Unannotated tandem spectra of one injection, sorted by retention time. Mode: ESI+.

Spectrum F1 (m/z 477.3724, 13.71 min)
# 70-100%
221.190
# 30-70%
203.180
# 10-30%
119.084,147.114,204.182,222.192
# 0-10%
81.068,95.084,105.069,107.083,109.102,123.114,133.102,138.150,138.182,148.120,149.133,161.132,163.143,165.123,177.162

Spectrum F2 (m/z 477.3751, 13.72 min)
# 70-100%
221.191
# 30-70%
203.180
# 10-30%
147.117,222.196
# 0-10%
81.072,95.088,105.068,109.100,119.087,120.085,121.101,123.119,133.106,137.131,148.115,149.131,161.132,163.154,165.123,177.164,204.183

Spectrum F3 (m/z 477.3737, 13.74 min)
# 70-100%
221.190
# 30-70%
203.179
# 10-30%
119.085,147.117,222.196
# 0-10%
81.070,95.087,105.069,109.101,123.118,133.103,137.132,149.132,161.132,163.151,177.164,204.183

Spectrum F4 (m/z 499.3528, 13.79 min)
# 70-100%
261.182
# 10-30%
259.160,262.184
# 0-10%
215.126,258.114,263.202,279.197,377.761,379.781

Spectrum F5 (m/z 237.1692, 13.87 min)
# 70-100%
161.132
# 30-70%
95.085,105.070,107.084,119.086
# 10-30%
69.070,71.046,81.068,93.070,121.103,123.081,133.103,135.118,145.101,149.132,159.117,173.139,175.147,201.161
# 0-10%
79.053,91.056,109.102,131.086,147.114,161.197,162.137,177.167,191.178

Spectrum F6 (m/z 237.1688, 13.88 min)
# 70-100%
161.133
# 30-70%
93.070,95.086,105.069,107.085,119.085
# 10-30%
69.070,79.056,81.068,109.105,121.103,131.087,133.100,135.117,145.104,147.119,149.130,159.118,162.134,175.146,201.163
# 0-10%
67.054,72.056,91.055,103.054,123.114,134.100,177.161

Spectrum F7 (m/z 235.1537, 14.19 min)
# 70-100%
137.058,151.075
# 30-70%
159.116
# 10-30%
67.055,69.070,71.049,79.053,81.069,91.055,93.071,95.087,105.069,107.085,109.101,119.083,123.076,131.087,133.099,135.113,142.077,143.087,144.097,145.096,147.114,152.074,157.099,177.128
# 0-10%
133.070

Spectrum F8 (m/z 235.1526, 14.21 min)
# 70-100%
137.060,151.076,159.118
# 30-70%
95.085,105.071,123.078
# 10-30%
69.032,79.053,81.072,91.053,95.049,119.084,131.087,133.099,144.094,147.117,157.101,171.111,173.133,175.144,177.129
# 0-10%
67.054,107.090,109.067,117.066,133.063,152.078,160.124

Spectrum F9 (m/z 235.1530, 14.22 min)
# 70-100%
137.059,151.075,159.117
# 30-70%
105.071
# 10-30%
71.050,79.053,81.068,93.070,95.084,107.091,109.064,119.086,123.078,131.087,133.098,143.085,145.102,147.117,152.077,157.099,175.151
# 0-10%
69.070,117.070,135.116,144.092,177.129,199.156,217.155

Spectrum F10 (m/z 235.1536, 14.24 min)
# 70-100%
137.059,151.074,159.116
# 30-70%
147.117,157.101
# 10-30%
69.070,71.049,79.056,81.072,91.053,93.069,95.049,95.088,105.072,107.087,109.065,119.086,123.081,131.086,133.099,135.120,143.080,145.095,160.133,173.132,175.113,175.145,177.129

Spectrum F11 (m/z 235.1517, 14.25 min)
# 70-100%
137.060,151.075
# 30-70%
105.070,159.114
# 10-30%
71.049,79.054,93.070,95.084,107.086,109.104,117.069,119.089,123.081,131.082,133.078,135.116,138.063,144.090,145.108,147.116,157.099,177.127,199.147
# 0-10%
109.060,143.084,149.132,158.112,173.130

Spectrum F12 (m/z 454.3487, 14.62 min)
# 70-100%
248.201,436.354
# 10-30%
189.165,249.206,437.357
# 0-10%
246.189

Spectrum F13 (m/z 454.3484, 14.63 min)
# 70-100%
248.206,436.358
# 10-30%
189.163,249.203,437.357
# 0-10%
109.054,190.178,230.190,452.404

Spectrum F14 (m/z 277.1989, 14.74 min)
# 70-100%
93.070
# 30-70%
79.055,91.055,107.086,121.101
# 10-30%
67.054,81.071,95.087,105.068,109.099,119.086,135.114,149.134
# 0-10%
69.070,77.038,80.055,83.085,85.064,94.073,117.067,133.100,136.123,147.060,159.123

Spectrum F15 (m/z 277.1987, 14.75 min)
# 70-100%
93.070
# 30-70%
79.055,107.086,121.103
# 10-30%
67.053,77.038,81.069,91.054,95.087,109.100,133.107,135.119
# 0-10%
69.069,83.082,94.076,105.071,119.081,122.101,122.129,131.084,134.106,136.112,145.102,149.134,161.133,195.133,206.146

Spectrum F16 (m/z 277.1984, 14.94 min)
# 70-100%
93.070
# 30-70%
79.054,91.053,121.102
# 10-30%
67.054,81.069,93.100,95.084,107.084,133.098,135.118
# 0-10%
69.070,77.037,83.095,94.072,105.076,149.134

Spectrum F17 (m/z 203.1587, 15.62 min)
# 70-100%
81.070,95.086,105.069
# 30-70%
67.054,91.054,93.070,107.085,109.102,119.084,133.101,147.115
# 10-30%
79.054,106.072,121.104,123.116,134.102,161.128
# 0-10%
65.040,69.069,77.038,110.106,120.092,135.115,145.107,148.122,159.109,160.123,175.143

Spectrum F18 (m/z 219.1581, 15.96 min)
# 70-100%
121.065,135.081
# 10-30%
107.088,122.067
# 0-10%
69.070,77.039,81.069,91.056,93.071,105.038,105.066,109.062,115.053,117.071,119.055,119.082,123.076,133.099,136.081,136.112,145.099,159.132,161.095

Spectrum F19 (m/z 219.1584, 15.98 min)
# 70-100%
121.064,135.080
# 10-30%
77.037,91.055,107.085,122.070,136.084
# 0-10%
69.031,69.071,79.053,81.071,93.069,105.069,115.055,116.060,117.071,119.083,130.075,131.085,133.063,149.093,161.150

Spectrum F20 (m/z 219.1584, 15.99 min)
# 70-100%
121.065,135.081
# 10-30%
91.054,107.086
# 0-10%
69.070,77.039,93.071,105.070,115.054,117.071,119.084,122.068,136.082

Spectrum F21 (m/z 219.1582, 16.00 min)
# 70-100%
121.065,135.080
# 10-30%
91.055,107.085
# 0-10%
69.071,77.039,79.054,93.071,115.057,116.057,117.071,118.071,122.069,136.085

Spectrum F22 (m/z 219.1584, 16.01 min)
# 70-100%
121.065,135.080
# 10-30%
91.055
# 0-10%
69.071,77.038,93.069,105.069,107.086,115.054,117.071,122.068,136.085

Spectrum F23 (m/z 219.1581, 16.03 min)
# 70-100%
121.065,135.081
# 10-30%
91.055,117.070
# 0-10%
69.069,77.039,93.070,105.072,107.084,108.087,115.054,122.068,136.085

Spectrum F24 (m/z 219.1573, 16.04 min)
# 70-100%
121.065,135.081
# 10-30%
91.055,107.086
# 0-10%
69.069,77.039,93.070,105.071,115.057,117.069,122.068,136.084

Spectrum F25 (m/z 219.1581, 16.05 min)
# 70-100%
121.065,135.080
# 10-30%
91.055,107.085
# 0-10%
69.070,77.039,93.070,105.072,115.053,117.070,122.069,136.087,149.098

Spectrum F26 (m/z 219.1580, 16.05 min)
# 70-100%
121.064,135.080
# 10-30%
91.054,107.085
# 0-10%
69.071,77.038,93.070,105.071,115.054,117.069,122.068,136.085

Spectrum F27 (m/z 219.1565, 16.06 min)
# 70-100%
121.065,135.080
# 10-30%
91.054,107.085,117.069,122.067
# 0-10%
69.069,77.038,79.054,93.070,105.070,115.056,116.060,117.097,136.084,149.096

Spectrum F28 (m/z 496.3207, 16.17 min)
# 70-100%
104.106,184.073
# 0-10%
86.101,184.147,258.139

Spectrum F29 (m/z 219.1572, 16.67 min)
# 70-100%
121.065,135.080
# 10-30%
107.086
# 0-10%
69.071,77.038,79.054,91.054,93.070,103.053,105.070,109.062,115.052,117.070,119.085,122.068,136.083,145.100,149.096,175.114

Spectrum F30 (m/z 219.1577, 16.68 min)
# 70-100%
121.065,135.080
# 10-30%
91.054,107.085,136.085
# 0-10%
69.070,77.038,105.070,115.054,117.070,122.068,149.094,175.114

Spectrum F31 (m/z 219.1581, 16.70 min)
# 70-100%
121.064,135.080
# 10-30%
107.086
# 0-10%
69.069,77.038,79.054,91.055,93.071,105.069,115.054,117.069,122.068,136.084,149.095,175.111

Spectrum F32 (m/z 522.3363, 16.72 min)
# 70-100%
184.073
# 10-30%
104.108
# 0-10%
86.098,177.114,185.073,267.889,325.122,504.336

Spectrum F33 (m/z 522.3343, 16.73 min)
# 70-100%
184.073
# 30-70%
104.107
# 10-30%
185.076
# 0-10%
258.102,504.338,505.336

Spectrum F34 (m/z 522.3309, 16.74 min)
# 70-100%
184.073
# 30-70%
104.108
# 10-30%
185.073
# 0-10%
86.099,124.997,504.348

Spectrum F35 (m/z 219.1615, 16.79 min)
# 70-100%
121.065,135.080
# 10-30%
91.054,107.085
# 0-10%
69.069,77.039,93.070,105.070,115.054,117.070,122.068,136.083,145.100,149.095,175.111

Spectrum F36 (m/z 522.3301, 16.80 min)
# 70-100%
184.072
# 30-70%
104.108
# 0-10%
71.076,86.097,124.996,185.079,186.071,339.296,504.365

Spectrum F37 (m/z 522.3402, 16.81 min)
# 70-100%
104.107,184.075
# 0-10%
86.097,105.111,121.094,185.077,258.108,504.363,505.355

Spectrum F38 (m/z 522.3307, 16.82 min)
# 70-100%
104.107,184.074
# 10-30%
185.074
# 0-10%
86.096,105.110,258.113,339.290,504.354

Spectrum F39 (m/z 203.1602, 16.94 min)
# 70-100%
93.069
# 30-70%
81.070,95.085,105.070,107.086,109.102,121.102
# 10-30%
67.054,69.070,77.038,79.056,91.053,119.086,123.119,133.103,135.118,147.114,149.132
# 0-10%
83.085,94.071,106.073,108.086,120.084,145.104,161.131

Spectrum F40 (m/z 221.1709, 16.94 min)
# 70-100%
121.064,135.079
# 10-30%
91.053,107.086,117.069,122.067,136.084
# 0-10%
67.055,69.070,79.054,80.069,81.068,93.072,95.086,105.071,108.091,109.101,115.052,119.080,123.075,133.100,137.091,147.118,161.127

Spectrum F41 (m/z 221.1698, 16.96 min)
# 70-100%
121.065,135.081
# 10-30%
69.069,81.071,107.083,136.084
# 0-10%
67.054,79.056,91.058,92.053,93.070,95.084,105.068,109.065,109.098,115.055,116.050,117.068,119.081,122.067,123.072,123.113,137.087,147.119,149.094,159.118,175.146,176.116

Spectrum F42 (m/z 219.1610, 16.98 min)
# 70-100%
121.064,135.080
# 10-30%
91.054,107.086
# 0-10%
69.069,77.038,79.051,81.070,93.071,95.088,105.070,115.055,117.070,119.084,122.068,136.083,159.114

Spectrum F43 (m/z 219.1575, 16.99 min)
# 70-100%
121.065,135.080
# 10-30%
107.085
# 0-10%
69.069,91.054,93.069,105.069,115.053,117.070,122.067,136.083

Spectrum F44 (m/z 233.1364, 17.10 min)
# 70-100%
191.107
# 30-70%
121.064,137.059,151.076,177.092
# 10-30%
81.069,105.071,131.083,135.080,145.102,149.095,159.078,162.068,163.076,163.108,173.098,175.074,176.085,178.093,189.092,190.100,217.121
# 0-10%
91.054,95.088,123.079,158.072,161.061,192.110

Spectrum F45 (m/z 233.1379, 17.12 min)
# 70-100%
121.064,177.091,191.108
# 30-70%
137.058,149.093,151.076,163.078
# 10-30%
91.056,95.083,105.069,109.101,131.084,135.082,145.102,149.062,158.075,159.080,160.081,161.057,161.097,162.066,173.096,175.076,176.084,178.092,189.092,192.110,217.124

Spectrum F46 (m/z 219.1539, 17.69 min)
# 70-100%
135.080
# 30-70%
121.065
# 10-30%
91.054,107.085
# 0-10%
69.069,77.046,81.070,93.070,95.086,105.069,109.100,115.054,117.069,119.083,122.068,123.117,131.078,133.097,136.082,145.128,147.121,149.092,177.135,203.182

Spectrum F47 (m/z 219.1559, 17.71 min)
# 70-100%
121.065,135.080
# 10-30%
91.057,93.072,105.068,107.085,117.070,122.069
# 0-10%
69.069,77.034,79.053,81.071,83.049,95.087,108.089,109.098,115.054,119.082,131.088,133.104,136.083,144.098,145.099,146.104,147.118,157.094,161.124,175.110

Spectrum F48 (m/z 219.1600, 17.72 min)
# 70-100%
121.065,135.081
# 30-70%
107.086
# 10-30%
69.070,81.068,91.055,93.070,117.070,122.072,136.084
# 0-10%
77.037,79.056,82.072,97.063,105.072,109.101,115.052,119.093,123.077,123.115,131.085,133.102,145.102,149.098,157.122,163.118,176.111,203.176

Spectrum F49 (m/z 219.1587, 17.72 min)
# 70-100%
121.065,135.081
# 10-30%
69.070,91.057,105.069,117.070,136.085
# 0-10%
79.054,81.068,92.057,93.070,95.087,107.086,109.060,110.100,115.052,119.086,122.069,123.077,123.119,130.077,131.084,133.103,137.099,145.093,147.115,149.125,161.092

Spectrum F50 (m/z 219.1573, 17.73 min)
# 70-100%
121.065,135.080
# 10-30%
91.054,117.071,122.067,136.083
# 0-10%
67.053,69.070,77.038,79.052,81.071,83.060,93.070,95.087,105.074,107.084,109.061,109.100,115.054,119.084,123.080,131.085,136.130,143.085,145.101,147.114,149.095,163.107

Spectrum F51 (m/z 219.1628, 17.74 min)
# 70-100%
135.079
# 30-70%
121.065
# 10-30%
91.053,107.085
# 0-10%
69.070,77.041,79.053,81.068,93.071,95.086,105.072,109.068,109.103,115.056,117.069,118.077,119.086,122.067,123.116,133.103,136.083,145.101,149.095,149.120,159.119,161.101,163.115,176.118

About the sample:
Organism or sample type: Eremophila calcicola
Mass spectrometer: micrOTOF-Q II
Preparation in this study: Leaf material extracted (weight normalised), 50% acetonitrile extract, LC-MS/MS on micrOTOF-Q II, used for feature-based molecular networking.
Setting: eremean
Material: leaf extract
Phylogenetic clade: h14
Study: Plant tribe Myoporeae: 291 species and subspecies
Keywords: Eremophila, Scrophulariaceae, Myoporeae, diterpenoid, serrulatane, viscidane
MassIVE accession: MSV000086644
